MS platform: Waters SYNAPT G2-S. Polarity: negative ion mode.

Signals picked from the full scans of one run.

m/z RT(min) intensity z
243.060 0.85 5.5e4 -
153.030 0.85 2.9e4 -
217.034 0.85 9.9e3 -
424.043 0.85 6.6e3 1
199.023 0.85 5.8e3 -
257.112 0.85 5.7e3 -
155.034 0.85 5.5e3 -
167.020 0.87 1.6e5 -
124.014 0.87 9.6e3 -
369.099 0.89 4.9e3 1
203.996 0.91 4.1e4 -
180.032 0.91 2.4e4 -
177.039 0.91 1.1e4 -
204.050 0.91 5.7e3 -
293.031 0.92 2.2e4 1
249.005 0.92 2.0e4 -
343.075 0.92 1.0e4 -
129.018 0.95 4.4e4 1
263.998 0.95 1.2e4 -
188.001 0.95 8.9e3 1
201.008 0.95 5.6e3 -
358.023 0.95 5.0e3 -
173.008 0.97 4.9e4 1
204.980 0.97 7.9e3 1
351.053 0.99 8.2e3 1
405.023 0.99 5.8e3 -
159.029 1.02 3.9e4 1
188.055 1.02 2.9e4 1
249.005 1.02 2.3e4 1
115.039 1.02 1.6e4 1
128.035 1.02 9.4e3 1
344.036 1.02 9.4e3 -
220.974 1.02 7.4e3 -
170.044 1.02 5.9e3 -
195.031 1.02 5.3e3 -
147.029 1.04 2.0e4 -
205.034 1.05 2.5e4 1
125.024 1.05 1.2e4 1
359.094 1.05 1.2e4 1
285.059 1.05 1.0e4 -
187.024 1.05 6.6e3 -
159.065 1.05 6.5e3 -
222.990 1.07 1.4e5 -
330.079 1.07 9.5e3 1
260.021 1.09 1.1e5 1
157.013 1.09 4.9e4 1
175.024 1.09 2.8e4 1
269.123 1.11 5.3e4 1
317.048 1.11 7.2e3 -
147.029 1.13 4.0e4 1
245.112 1.13 1.0e4 -
174.076 1.13 7.5e3 1
117.018 1.13 6.1e3 -
263.021 1.15 4.1e4 1
303.026 1.15 3.1e4 -
142.050 1.15 5.6e3 -
481.063 1.15 5.5e3 -
250.056 1.17 7.3e3 -
302.085 1.17 5.1e3 1
507.128 1.19 8.4e3 -
159.029 1.19 7.0e3 1
524.105 1.19 6.1e3 -
381.008 1.20 2.5e4 1
192.980 1.20 1.9e4 -
245.112 1.20 1.0e4 1
267.106 1.20 5.3e3 -
440.078 1.22 9.1e3 1
319.063 1.22 6.1e3 1
289.053 1.22 5.2e3 -
265.117 1.24 1.4e5 1
244.996 1.24 3.2e4 1
205.034 1.24 9.8e3 1
565.072 1.24 7.1e3 1
125.024 1.24 6.4e3 -
227.065 1.25 1.1e4 -
279.993 1.27 4.2e5 1
324.069 1.27 6.6e4 1
161.044 1.27 6.3e4 1
200.001 1.27 3.4e4 -
143.034 1.27 9.1e3 1
424.032 1.29 1.3e5 1
218.995 1.29 9.9e3 1
173.008 1.32 9.0e3 1
129.019 1.32 7.4e3 -
328.042 1.33 1.7e4 1
267.071 1.33 6.4e3 -
248.969 1.35 8.5e3 1
204.980 1.37 5.4e5 1
188.001 1.37 8.3e4 1
125.024 1.37 4.9e4 1
432.946 1.37 5.3e3 1
234.990 1.39 1.2e4 1
319.064 1.40 4.1e4 1
279.993 1.40 1.3e4 1
215.102 1.42 3.6e4 1
205.034 1.42 6.3e3 -
182.045 1.44 1.4e4 -
138.055 1.44 7.7e3 -
413.104 1.44 7.0e3 1
395.024 1.45 1.4e4 -
424.032 1.47 8.0e3 1
174.076 1.47 7.4e3 -
216.086 1.47 7.0e3 1
204.979 1.50 2.9e4 -
194.048 1.50 1.2e4 1
188.001 1.50 6.7e3 1
463.102 1.52 2.9e4 1
329.084 1.52 1.2e4 -
230.112 1.53 2.2e4 -
276.999 1.53 9.8e3 1
142.050 1.53 8.4e3 -
187.107 1.53 8.0e3 -
289.053 1.53 6.5e3 -
265.090 1.53 4.9e3 -
258.989 1.55 8.8e4 1
191.018 1.55 7.1e3 -
203.995 1.55 5.4e3 -
280.970 1.55 5.3e3 1
296.944 1.55 5.1e3 1
218.995 1.57 7.7e4 1
238.019 1.57 7.4e3 -
338.087 1.59 6.8e3 -
325.104 1.60 1.6e4 -
252.052 1.60 8.3e3 -
315.068 1.60 7.6e3 -
374.072 1.60 6.3e3 -
283.065 1.62 7.9e4 -
202.070 1.62 5.5e4 -
204.979 1.62 4.8e4 1
336.068 1.62 1.9e4 -
151.025 1.62 1.1e4 -
263.021 1.62 6.8e3 -
372.038 1.62 5.8e3 -
246.989 1.62 5.2e3 -
218.995 1.64 7.6e4 1
147.065 1.64 2.0e4 -
139.039 1.64 6.1e3 -
131.034 1.65 1.7e4 -
111.008 1.65 1.3e4 -
205.034 1.65 1.2e4 -
270.107 1.65 7.1e3 -
264.052 1.65 7.0e3 1
191.000 1.65 5.3e3 -
215.102 1.68 7.0e4 -
381.009 1.70 7.9e4 1
203.000 1.70 4.3e4 -
227.995 1.70 2.8e4 -
232.974 1.70 2.4e4 -
331.064 1.70 2.2e4 1
283.138 1.70 1.1e4 -
125.024 1.70 9.3e3 -
191.055 1.70 6.9e3 -
137.024 1.70 5.9e3 -
411.104 1.72 1.0e4 -
248.969 1.72 1.0e4 -
252.086 1.72 6.9e3 -
173.044 1.72 5.9e3 -
246.990 1.73 1.4e4 -
288.052 1.73 1.2e4 1
241.081 1.73 1.2e4 -
249.059 1.73 1.1e4 -
167.034 1.73 6.9e3 -
142.050 1.73 5.4e3 -
301.053 1.75 6.4e5 1
380.058 1.75 3.1e5 1
263.021 1.75 1.5e5 1
113.024 1.75 4.2e4 1
603.111 1.75 4.2e4 1
263.998 1.75 3.4e4 1
477.118 1.75 2.0e4 1
175.024 1.75 1.9e4 1
204.029 1.75 8.9e3 -
343.063 1.75 7.6e3 -
230.995 1.75 6.7e3 -
294.063 1.75 6.2e3 -
183.065 1.75 5.7e3 -
507.128 1.77 1.6e5 -
229.118 1.77 3.5e4 -
317.048 1.77 3.0e4 -
220.974 1.77 2.9e4 -
183.029 1.77 1.4e4 -
188.092 1.77 1.2e4 -
329.047 1.77 6.2e3 -
315.069 1.79 9.4e4 1
248.004 1.79 5.1e4 1
274.000 1.79 3.8e4 1
220.063 1.79 3.0e4 -
161.044 1.79 2.5e4 1
401.104 1.79 2.5e4 1
259.127 1.79 1.6e4 -
477.082 1.79 9.9e3 -
413.104 1.79 6.2e3 1
295.127 1.80 1.6e5 -
365.014 1.80 5.6e4 -
206.995 1.80 3.5e4 -
144.066 1.80 3.1e4 -
287.122 1.80 1.9e4 -
188.985 1.80 9.9e3 -
179.034 1.80 8.9e3 1
337.025 1.80 7.6e3 -
271.127 1.80 7.0e3 -
277.036 1.80 6.6e3 -
232.974 1.82 2.9e5 1
218.102 1.82 1.6e5 -
357.079 1.82 1.5e5 -
216.980 1.82 8.7e4 -
153.018 1.82 6.3e4 1
263.075 1.82 2.8e4 1
324.090 1.82 2.8e4 1
109.029 1.82 8.5e3 -
395.060 1.82 5.5e3 -
218.995 1.84 2.1e4 -
137.024 1.84 1.6e4 -
200.001 1.84 1.4e4 -
277.000 1.84 1.1e4 1
165.031 1.84 8.3e3 -
262.985 1.84 7.7e3 -
279.106 1.84 6.8e3 -
227.996 1.84 6.7e3 -
242.011 1.84 6.3e3 -
197.044 1.84 5.2e3 -
233.011 1.87 8.3e4 1
167.034 1.87 7.3e4 -
303.069 1.87 2.9e4 1
203.001 1.87 2.9e4 -
152.011 1.87 1.3e4 -
208.063 1.87 1.1e4 -
194.045 1.87 8.1e3 -
128.034 1.87 7.1e3 -
153.055 1.87 6.8e3 -
305.030 1.87 5.6e3 1
261.005 1.88 6.4e5 1
246.990 1.88 5.4e5 -
217.016 1.88 4.8e5 1
308.078 1.88 3.4e4 -
137.060 1.88 3.1e4 1
123.044 1.88 1.3e4 -
181.050 1.88 9.3e3 -
266.065 1.88 7.0e3 -
328.064 1.88 6.4e3 1
395.024 1.88 5.7e3 -
204.029 1.90 5.9e4 1
160.040 1.90 5.5e4 -
107.050 1.90 6.9e3 -
447.019 1.90 6.7e3 -
230.995 1.92 1.7e6 -
204.980 1.92 5.2e5 1
151.039 1.92 1.0e5 1
232.992 1.92 5.4e4 -
125.024 1.92 4.5e4 1
345.036 1.92 1.1e4 -
409.076 1.92 8.2e3 -
272.058 1.92 7.7e3 -
187.006 1.92 7.0e3 -
276.052 1.92 5.4e3 -
123.008 1.92 5.0e3 -
258.990 1.93 5.9e4 1
238.074 1.93 2.6e4 -
285.057 1.93 1.7e4 -
302.031 1.93 1.5e4 -
369.079 1.93 8.1e3 -
179.034 1.93 7.7e3 -
275.021 1.93 5.0e3 -
286.000 1.95 8.7e4 -
315.069 1.95 6.1e4 1
216.980 1.95 2.5e4 -
371.094 1.95 2.3e4 -
355.063 1.95 9.8e3 1
203.996 1.95 7.6e3 -
137.024 1.95 7.5e3 -
162.055 1.95 6.9e3 -
284.123 1.95 6.7e3 -
293.075 1.95 6.0e3 -
206.044 1.95 5.6e3 -
181.049 1.97 3.6e4 1
274.091 1.97 1.5e4 -
163.039 1.97 8.1e3 -
188.985 1.99 1.3e6 1
109.029 1.99 1.5e5 1
330.029 1.99 6.7e3 -
593.142 1.99 6.6e3 -
399.089 1.99 5.5e3 -
304.047 1.99 5.0e3 -
279.099 2.00 5.1e4 -
144.045 2.00 2.8e4 1
324.069 2.00 1.6e4 1
372.089 2.00 9.8e3 -
414.136 2.00 9.6e3 -
188.034 2.00 8.4e3 -
223.060 2.00 6.3e3 -
187.006 2.00 6.0e3 -
433.108 2.02 3.2e4 1
227.996 2.02 1.2e4 -
303.015 2.02 9.3e3 -
285.060 2.05 1.1e5 -
278.105 2.05 3.2e4 -
621.101 2.05 2.5e4 1
156.066 2.05 8.9e3 -
329.085 2.05 8.5e3 -
205.071 2.05 8.1e3 -
222.076 2.05 7.0e3 -
313.054 2.05 5.5e3 1
389.177 2.05 5.0e3 -
336.070 2.07 3.0e5 1
242.995 2.07 2.3e5 1
163.039 2.07 6.7e4 1
247.027 2.07 6.3e4 1
160.040 2.07 5.4e4 1
175.024 2.07 3.5e4 1
113.024 2.07 2.5e4 1
365.142 2.07 1.6e4 -
232.975 2.07 1.2e4 1
190.053 2.07 8.5e3 -
350.125 2.07 6.8e3 1
167.071 2.07 6.4e3 -
415.156 2.07 6.3e3 1
457.177 2.07 6.1e3 1
261.006 2.08 8.8e4 1
245.011 2.08 8.7e4 1
272.058 2.08 5.7e4 -
333.026 2.08 1.3e4 1
293.014 2.08 1.2e4 1
119.051 2.08 1.1e4 -
623.117 2.08 1.1e4 -
292.084 2.08 7.2e3 1
356.095 2.08 5.3e3 -
273.006 2.10 4.5e5 1
275.021 2.10 1.4e5 1
193.050 2.10 9.9e4 1
230.996 2.10 4.9e4 -
151.039 2.10 1.9e4 -
293.122 2.10 1.8e4 1
609.138 2.10 1.7e4 -
233.011 2.10 1.2e4 -
248.095 2.10 1.2e4 -
134.037 2.10 9.5e3 -
178.026 2.10 8.1e3 -
229.016 2.10 5.5e3 -
175.060 2.12 1.2e5 -
258.990 2.12 1.1e5 1
158.082 2.12 8.8e4 1
179.034 2.12 2.6e4 1
162.055 2.12 1.8e4 -
115.040 2.12 1.7e4 -
582.082 2.12 1.2e4 -
270.990 2.12 1.1e4 1
135.044 2.12 9.0e3 -
341.084 2.12 8.9e3 1
113.060 2.12 6.8e3 -
172.991 2.13 2.0e5 1
153.019 2.13 1.7e4 1
269.065 2.13 9.3e3 -
463.083 2.13 6.9e3 -
433.109 2.15 4.4e4 1
294.099 2.15 2.9e4 -
246.990 2.15 2.1e4 1
455.064 2.15 1.5e4 -
220.060 2.15 1.2e4 -
319.137 2.15 1.0e4 1
348.127 2.15 1.0e4 1
167.034 2.15 5.2e3 1
443.162 2.17 7.3e4 -
252.086 2.17 5.9e4 1
689.177 2.17 4.5e4 -
239.996 2.17 2.2e4 -
281.112 2.17 1.7e4 -
375.128 2.17 8.1e3 -
245.011 2.19 1.9e6 1
387.162 2.19 6.8e4 1
165.055 2.19 4.9e4 1
305.068 2.19 3.9e4 -
203.001 2.19 1.6e4 -
513.008 2.19 1.3e4 1
121.065 2.19 1.0e4 -
491.026 2.19 5.7e3 -
218.996 2.19 5.0e3 -
308.096 2.20 6.7e4 -
158.082 2.20 2.8e4 -
709.099 2.20 1.0e4 -
463.083 2.20 9.1e3 1
403.193 2.20 7.2e3 1
266.993 2.20 6.8e3 1
125.024 2.20 6.6e3 1
230.102 2.20 5.6e3 -
204.980 2.23 5.6e4 1
215.001 2.23 1.9e4 1
261.086 2.23 1.4e4 -
261.005 2.23 1.3e4 1
193.034 2.23 8.1e3 -
363.163 2.23 5.2e3 -
338.085 2.25 3.5e4 -
431.187 2.25 7.2e3 -
399.161 2.27 1.7e4 -
612.167 2.27 6.6e3 -
446.989 2.27 6.1e3 -
212.001 2.28 1.5e6 1
178.050 2.28 6.3e5 1
188.985 2.28 2.5e5 1
230.995 2.28 1.3e5 1
134.060 2.28 1.2e5 1
